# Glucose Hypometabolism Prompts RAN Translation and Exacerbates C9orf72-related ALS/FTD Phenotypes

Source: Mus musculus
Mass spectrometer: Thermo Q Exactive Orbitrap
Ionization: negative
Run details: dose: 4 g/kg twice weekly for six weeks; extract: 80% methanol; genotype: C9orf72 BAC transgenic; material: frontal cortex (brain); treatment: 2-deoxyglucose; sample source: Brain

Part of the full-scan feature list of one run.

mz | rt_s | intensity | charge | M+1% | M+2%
306.006 | 871 | 6.3e4 | - | - | -
457.050 | 871 | 6.0e4 | - | - | -
351.057 | 871 | 5.8e4 | - | - | -
284.986 | 871 | 3.2e4 | - | - | -
444.904 | 871 | 2.9e4 | - | - | -
288.950 | 872 | 3.4e5 | - | - | -
132.995 | 872 | 6.7e4 | - | - | -
270.939 | 872 | 5.1e4 | - | - | -
268.025 | 872 | 4.4e4 | - | - | -
289.949 | 872 | 3.5e4 | - | - | -
119.031 | 872 | 3.4e4 | - | - | -
400.907 | 872 | 3.0e4 | - | - | -
207.992 | 872 | 3.0e4 | - | - | -
365.930 | 872 | 2.8e4 | - | - | -
186.965 | 872 | 2.6e4 | - | - | -
244.952 | 873 | 2.6e5 | - | - | -
387.035 | 873 | 1.7e5 | 1 | 10 | -
322.930 | 873 | 1.5e5 | - | - | -
226.942 | 873 | 5.0e4 | - | - | -
463.999 | 873 | 4.8e4 | - | - | -
345.025 | 873 | 3.5e4 | - | - | -
122.025 | 875 | 1.9e5 | 1 | 10 | -
241.002 | 875 | 1.4e5 | - | - | -
334.958 | 875 | 4.7e4 | - | - | -
604.070 | 876 | 2.2e5 | 1 | 18 | -
138.988 | 876 | 3.5e4 | - | - | -
210.992 | 876 | 3.4e4 | - | - | -
182.997 | 876 | 3.3e4 | - | - | -
176.926 | 877 | 1.3e5 | - | - | -
176.933 | 877 | 5.7e4 | - | - | -
272.930 | 877 | 4.7e4 | - | - | -
125.900 | 877 | 4.5e4 | - | - | -
408.869 | 877 | 3.6e4 | - | - | -
535.084 | 877 | 2.8e4 | - | - | -
196.923 | 879 | 3.7e5 | - | - | -
98.956 | 879 | 3.6e5 | - | - | -
216.909 | 879 | 1.6e5 | - | - | -
254.912 | 879 | 1.0e5 | - | - | -
288.987 | 879 | 9.4e4 | - | - | -
196.932 | 879 | 7.4e4 | - | - | -
272.914 | 879 | 7.1e4 | - | - | -
254.904 | 879 | 6.4e4 | - | - | -
175.937 | 879 | 6.3e4 | - | - | -
218.944 | 879 | 6.1e4 | - | - | -
97.959 | 879 | 5.7e4 | - | - | -
195.927 | 879 | 5.1e4 | - | - | -
216.919 | 879 | 4.8e4 | - | - | -
286.971 | 879 | 4.6e4 | - | - | -
200.944 | 879 | 4.2e4 | - | - | -
272.008 | 879 | 3.7e4 | - | - | -
118.942 | 879 | 2.8e4 | - | - | -
299.863 | 879 | 2.6e4 | - | - | -
336.016 | 880 | 2.7e5 | 1 | 8 | -
272.922 | 880 | 2.3e5 | - | - | -
330.892 | 880 | 2.2e5 | 1 | 18 | 13
122.025 | 880 | 2.0e5 | - | - | -
187.025 | 880 | 1.3e5 | - | - | -
253.914 | 880 | 1.0e5 | - | - | -
275.017 | 880 | 9.1e4 | - | - | -
158.009 | 880 | 6.1e4 | - | - | -
178.963 | 880 | 5.4e4 | - | - | -
272.992 | 880 | 3.8e4 | - | - | -
452.877 | 880 | 2.8e4 | - | - | -
271.925 | 881 | 2.3e5 | - | - | -
426.880 | 883 | 9.1e4 | 1 | 20 | 15
344.029 | 883 | 3.6e4 | - | - | -
272.883 | 884 | 9.5e4 | - | - | -
404.043 | 884 | 8.1e4 | - | - | -
354.061 | 885 | 3.1e4 | - | - | -
202.943 | 887 | 3.1e4 | - | - | -
229.954 | 887 | 2.5e4 | - | - | -
246.062 | 888 | 8.0e4 | - | - | -
125.900 | 888 | 3.8e4 | - | - | -
189.040 | 888 | 3.7e4 | - | - | -
174.947 | 889 | 3.0e5 | - | - | -
293.045 | 889 | 1.8e5 | - | - | -
276.931 | 889 | 4.5e4 | - | - | -
252.924 | 890 | 2.7e5 | - | - | -
234.914 | 890 | 1.1e5 | - | - | -
330.902 | 890 | 1.1e5 | 1 | 18 | -
336.899 | 890 | 6.7e4 | - | - | -
348.912 | 890 | 4.0e4 | - | - | -
390.913 | 892 | 9.4e4 | - | - | -
312.891 | 892 | 7.6e4 | 1 | 15 | -
253.924 | 892 | 3.3e4 | - | - | -
79.957 | 892 | 3.0e4 | - | - | -
94.981 | 893 | 2.8e5 | - | - | -
139.970 | 893 | 6.8e4 | - | - | -
328.044 | 894 | 4.3e4 | - | - | -
122.025 | 896 | 2.1e5 | - | - | -
125.900 | 896 | 3.4e4 | - | - | -
219.051 | 896 | 3.0e4 | - | - | -
137.004 | 897 | 1.4e5 | - | - | -
230.997 | 897 | 1.4e5 | - | - | -
173.957 | 897 | 5.5e4 | - | - | -
139.015 | 897 | 5.2e4 | - | - | -
200.986 | 897 | 4.8e4 | - | - | -
404.131 | 897 | 4.4e4 | - | - | -
310.902 | 897 | 2.9e4 | - | - | -
319.063 | 898 | 2.1e5 | 1 | 10 | -
208.934 | 898 | 1.1e5 | - | - | -
358.054 | 898 | 9.9e4 | - | - | -
235.954 | 898 | 6.6e4 | - | - | -
210.932 | 898 | 4.9e4 | - | - | -
232.925 | 898 | 4.5e4 | - | - | -
241.086 | 898 | 4.4e4 | - | - | -
525.019 | 898 | 4.1e4 | - | - | -
254.982 | 898 | 3.6e4 | - | - | -
154.947 | 898 | 3.6e4 | - | - | -
174.954 | 898 | 3.5e4 | - | - | -
232.979 | 900 | 1.5e5 | - | - | -
123.056 | 900 | 7.0e4 | - | - | -
313.186 | 900 | 2.9e4 | - | - | -
227.101 | 901 | 1.0e5 | - | - | -
265.057 | 901 | 3.8e4 | - | - | -
163.051 | 901 | 2.6e4 | - | - | -
112.023 | 901 | 2.6e4 | - | - | -
125.900 | 904 | 4.8e4 | - | - | -
190.998 | 904 | 2.6e4 | - | - | -
85.029 | 905 | 1.8e5 | - | - | -
156.912 | 905 | 6.4e4 | - | - | -
131.071 | 905 | 4.7e4 | - | - | -
295.996 | 905 | 4.6e4 | - | - | -
135.031 | 905 | 4.4e4 | - | - | -
128.039 | 905 | 3.0e4 | - | - | -
256.236 | 905 | 2.5e4 | - | - | -
391.021 | 906 | 3.7e4 | - | - | -
234.158 | 906 | 2.8e4 | - | - | -
191.010 | 907 | 3.5e5 | - | - | -
191.007 | 907 | 1.5e5 | - | - | -
168.999 | 907 | 3.1e4 | - | - | -
96.987 | 907 | 2.7e4 | - | - | -
177.031 | 907 | 2.6e4 | - | - | -
141.056 | 907 | 2.6e4 | - | - | -
121.031 | 909 | 3.5e5 | - | - | -
75.009 | 909 | 2.8e5 | - | - | -
273.023 | 909 | 6.3e4 | - | - | -
201.025 | 910 | 1.5e5 | - | - | -
213.002 | 910 | 1.3e5 | - | - | -
217.016 | 910 | 6.2e4 | - | - | -
310.978 | 910 | 5.9e4 | - | - | -
332.960 | 910 | 3.4e4 | - | - | -
185.118 | 910 | 3.2e4 | - | - | -
99.045 | 910 | 3.2e4 | - | - | -
293.997 | 911 | 3.2e5 | 1 | 15 | -
115.040 | 911 | 2.6e5 | - | - | -
273.010 | 911 | 1.4e5 | - | - | -
174.992 | 911 | 1.1e5 | - | - | -
405.028 | 911 | 5.2e4 | - | - | -
232.988 | 911 | 4.6e4 | - | - | -
135.051 | 911 | 3.2e4 | - | - | -
127.897 | 911 | 2.7e4 | - | - | -
427.010 | 911 | 2.5e4 | - | - | -
217.003 | 912 | 3.5e5 | - | - | -
191.012 | 912 | 2.9e5 | - | - | -
99.007 | 912 | 2.7e5 | - | - | -
450.948 | 912 | 2.0e5 | - | - | -
130.051 | 912 | 1.8e5 | - | - | -
125.900 | 912 | 5.3e4 | - | - | -
158.046 | 912 | 5.1e4 | - | - | -
191.036 | 912 | 5.0e4 | - | - | -
191.000 | 912 | 4.7e4 | - | - | -
288.988 | 912 | 4.2e4 | - | - | -
371.974 | 914 | 3.3e5 | - | - | -
190.952 | 914 | 1.5e5 | - | - | -
87.020 | 914 | 5.4e4 | - | - | -
449.952 | 914 | 5.0e4 | - | - | -
168.067 | 914 | 3.0e4 | - | - | -
250.987 | 914 | 2.8e4 | - | - | -
295.995 | 915 | 6.7e4 | - | - | -
95.025 | 915 | 4.6e4 | - | - | -
179.045 | 915 | 3.8e4 | - | - | -
119.030 | 915 | 3.5e4 | - | - | -
310.966 | 915 | 3.1e4 | - | - | -
152.072 | 915 | 2.8e4 | - | - | -
158.127 | 915 | 2.8e4 | - | - | -
191.011 | 916 | 3.6e5 | 1 | 7 | -
190.659 | 916 | 4.4e4 | - | - | -
191.384 | 916 | 4.1e4 | - | - | -
115.015 | 916 | 3.3e4 | - | - | -
296.998 | 916 | 3.3e4 | - | - | -
134.047 | 918 | 3.2e5 | - | - | -
122.025 | 918 | 2.3e5 | - | - | -
108.045 | 918 | 6.3e4 | - | - | -
154.051 | 918 | 4.6e4 | - | - | -
295.996 | 919 | 6.6e4 | - | - | -
296.990 | 919 | 4.7e4 | - | - | -
218.006 | 919 | 2.9e4 | - | - | -
154.087 | 920 | 4.9e4 | - | - | -
451.949 | 920 | 3.9e4 | - | - | -
135.031 | 920 | 3.5e4 | - | - | -
114.020 | 921 | 1.7e5 | - | - | -
98.967 | 921 | 7.6e4 | - | - | -
132.982 | 921 | 4.7e4 | - | - | -
125.900 | 921 | 4.2e4 | - | - | -
89.027 | 921 | 2.7e4 | - | - | -
422.088 | 923 | 2.7e5 | 1 | 14 | -
175.025 | 923 | 1.9e5 | 1 | 8 | 7
130.051 | 923 | 1.7e5 | - | - | -
291.027 | 923 | 3.2e4 | - | - | -
135.031 | 924 | 3.3e4 | - | - | -
150.020 | 924 | 3.2e4 | - | - | -
180.030 | 924 | 2.6e4 | - | - | -
129.056 | 925 | 1.9e5 | - | - | -
125.900 | 925 | 5.1e4 | - | - | -
484.049 | 928 | 7.1e4 | - | - | -
190.991 | 928 | 3.2e4 | - | - | -
636.179 | 928 | 2.7e4 | - | - | -
133.052 | 928 | 2.5e4 | - | - | -
270.102 | 929 | 1.8e5 | - | - | -
191.049 | 929 | 3.5e4 | - | - | -
135.031 | 929 | 3.1e4 | - | - | -
271.081 | 930 | 5.3e4 | - | - | -
157.123 | 932 | 2.4e5 | - | - | -
174.102 | 932 | 3.5e4 | - | - | -
131.083 | 933 | 1.5e5 | - | - | -
337.111 | 933 | 3.0e4 | - | - | -
255.107 | 934 | 1.5e5 | - | - | -
318.512 | 934 | 4.5e4 | - | - | -
269.519 | 934 | 3.1e4 | - | - | -
171.078 | 934 | 3.1e4 | - | - | -
214.969 | 935 | 6.1e4 | - | - | -
638.031 | 935 | 3.4e4 | - | - | -
293.063 | 935 | 3.2e4 | - | - | -
99.006 | 938 | 3.3e5 | - | - | -
152.046 | 938 | 2.7e4 | - | - | -
159.985 | 939 | 1.1e5 | - | - | -
119.038 | 939 | 7.7e4 | - | - | -
191.092 | 939 | 6.0e4 | - | - | -
119.040 | 939 | 4.6e4 | - | - | -
342.960 | 939 | 3.2e4 | - | - | -
320.978 | 940 | 2.3e5 | 1 | 6 | -
126.031 | 940 | 9.7e4 | - | - | -
135.031 | 940 | 4.1e4 | - | - | -
386.033 | 942 | 1.2e5 | - | - | -
150.002 | 942 | 3.9e4 | - | - | -
75.009 | 944 | 3.0e5 | - | - | -
119.030 | 944 | 3.9e4 | - | - | -
340.924 | 944 | 3.4e4 | - | - | -
89.021 | 944 | 3.4e4 | - | - | -
161.009 | 946 | 1.2e5 | - | - | -
116.983 | 946 | 5.0e4 | - | - | -
234.914 | 946 | 3.2e4 | - | - | -
154.966 | 948 | 1.8e5 | - | - | -
102.020 | 948 | 1.6e5 | - | - | -
112.986 | 949 | 3.2e5 | - | - | -
336.899 | 949 | 4.6e4 | - | - | -
307.080 | 949 | 3.9e4 | - | - | -
338.989 | 951 | 1.3e5 | 1 | 8 | -
406.902 | 951 | 1.3e5 | 1 | 22 | -
191.029 | 952 | 1.7e5 | - | - | -
252.924 | 952 | 8.2e4 | - | - | -
330.902 | 952 | 2.6e4 | - | - | -
125.900 | 956 | 4.0e4 | - | - | -
484.879 | 960 | 3.2e4 | - | - | -
404.131 | 961 | 6.2e4 | - | - | -
197.009 | 962 | 2.8e4 | - | - | -
521.983 | 965 | 2.6e4 | - | - | -
190.951 | 966 | 5.2e4 | - | - | -
153.019 | 966 | 5.1e4 | - | - | -
109.029 | 966 | 3.6e4 | - | - | -
125.900 | 966 | 3.2e4 | - | - | -
579.027 | 968 | 5.1e4 | - | - | -
85.029 | 976 | 2.1e5 | 1 | 5 | -
237.007 | 977 | 1.6e5 | - | - | -
133.014 | 978 | 1.5e5 | - | - | -
141.011 | 978 | 2.8e4 | - | - | -
119.031 | 982 | 3.7e4 | - | - | -
125.900 | 982 | 3.7e4 | - | - | -
260.976 | 989 | 5.6e4 | - | - | -
71.014 | 992 | 2.5e4 | - | - | -
263.012 | 993 | 4.8e4 | - | - | -
141.012 | 994 | 2.8e4 | - | - | -
158.993 | 996 | 5.2e4 | - | - | -
125.900 | 996 | 2.9e4 | - | - | -
292.892 | 996 | 2.8e4 | - | - | -
179.035 | 997 | 4.5e4 | - | - | -
171.066 | 998 | 6.1e4 | - | - | -
364.961 | 998 | 2.9e4 | - | - | -
154.947 | 1000 | 1.1e5 | - | - | -
142.020 | 1005 | 1.8e5 | - | - | -
169.098 | 1007 | 4.0e4 | - | - | -
234.976 | 1007 | 3.7e4 | - | - | -
119.038 | 1008 | 5.9e4 | - | - | -
100.986 | 1008 | 5.2e4 | - | - | -
125.900 | 1008 | 2.7e4 | - | - | -
114.936 | 1009 | 6.6e4 | - | - | -
141.011 | 1009 | 2.6e4 | - | - | -
282.958 | 1012 | 4.1e4 | - | - | -
328.984 | 1012 | 2.9e4 | - | - | -
115.040 | 1015 | 2.6e5 | - | - | -
387.026 | 1015 | 3.9e4 | - | - | -
237.124 | 1016 | 5.5e4 | - | - | -
204.970 | 1019 | 3.6e4 | - | - | -
89.027 | 1019 | 2.8e4 | - | - | -
149.024 | 1021 | 4.0e4 | - | - | -
117.075 | 1023 | 3.0e4 | - | - | -
234.921 | 1023 | 3.0e4 | - | - | -
125.900 | 1023 | 2.8e4 | - | - | -
129.019 | 1024 | 3.8e5 | - | - | -
75.009 | 1024 | 3.2e5 | - | - | -
235.953 | 1024 | 3.0e5 | - | - | -
120.035 | 1024 | 9.4e4 | - | - | -
213.026 | 1024 | 5.0e4 | - | - | -
172.970 | 1024 | 3.4e4 | - | - | -
208.934 | 1025 | 2.1e5 | - | - | -
237.004 | 1025 | 3.1e4 | - | - | -
170.997 | 1027 | 8.1e4 | - | - | -
209.934 | 1027 | 2.6e4 | - | - | -
263.035 | 1028 | 1.1e5 | 1 | 11 | -
305.023 | 1028 | 6.9e4 | - | - | -
119.025 | 1029 | 2.7e4 | - | - | -
209.009 | 1031 | 2.7e5 | 1 | 10 | -
137.036 | 1031 | 1.0e5 | - | - | -
388.892 | 1031 | 3.1e4 | - | - | -
292.946 | 1032 | 7.2e4 | - | - | -
310.902 | 1032 | 5.9e4 | - | - | -
119.030 | 1032 | 3.2e4 | - | - | -
210.992 | 1034 | 4.4e4 | - | - | -
143.021 | 1034 | 3.8e4 | - | - | -
239.140 | 1034 | 2.7e4 | - | - | -
232.925 | 1035 | 2.1e5 | - | - | -
173.957 | 1036 | 1.5e5 | - | - | -
233.924 | 1036 | 3.4e4 | - | - | -
288.909 | 1038 | 2.7e4 | - | - | -
116.929 | 1039 | 2.3e5 | - | - | -
345.015 | 1039 | 2.8e4 | - | - | -
141.011 | 1039 | 2.7e4 | - | - | -
131.035 | 1040 | 1.9e5 | - | - | -
112.999 | 1042 | 2.6e5 | - | - | -
210.932 | 1042 | 8.4e4 | - | - | -
299.002 | 1042 | 5.7e4 | - | - | -
116.972 | 1042 | 5.3e4 | - | - | -
119.031 | 1042 | 3.0e4 | - | - | -
117.929 | 1042 | 2.8e4 | - | - | -
99.009 | 1043 | 1.2e5 | - | - | -
125.044 | 1043 | 4.1e4 | - | - | -
110.025 | 1044 | 1.8e5 | - | - | -
273.883 | 1044 | 5.6e4 | - | - | -
246.981 | 1044 | 5.5e4 | - | - | -
292.958 | 1044 | 5.4e4 | - | - | -
196.903 | 1044 | 3.7e4 | - | - | -
192.911 | 1046 | 4.7e4 | - | - | -
391.033 | 1046 | 2.7e4 | - | - | -
328.925 | 1047 | 8.4e4 | - | - | -
320.062 | 1048 | 1.8e5 | 1 | 13 | -
214.981 | 1048 | 1.0e5 | - | - | -
181.009 | 1048 | 8.4e4 | - | - | -
302.052 | 1048 | 4.3e4 | - | - | -
452.939 | 1048 | 2.8e4 | - | - | -
137.004 | 1050 | 3.0e5 | - | - | -
272.883 | 1050 | 2.4e5 | - | - | -
313.931 | 1050 | 1.2e5 | - | - | -
286.912 | 1050 | 5.3e4 | - | - | -
233.978 | 1050 | 4.9e4 | - | - | -
250.948 | 1050 | 3.7e4 | - | - | -
274.881 | 1050 | 2.6e4 | - | - | -
174.955 | 1051 | 9.9e4 | - | - | -
256.991 | 1052 | 1.7e5 | - | - | -
109.041 | 1052 | 1.6e5 | - | - | -
127.004 | 1052 | 7.9e4 | - | - | -
142.996 | 1052 | 6.9e4 | - | - | -
350.860 | 1052 | 4.6e4 | 1 | 37 | -
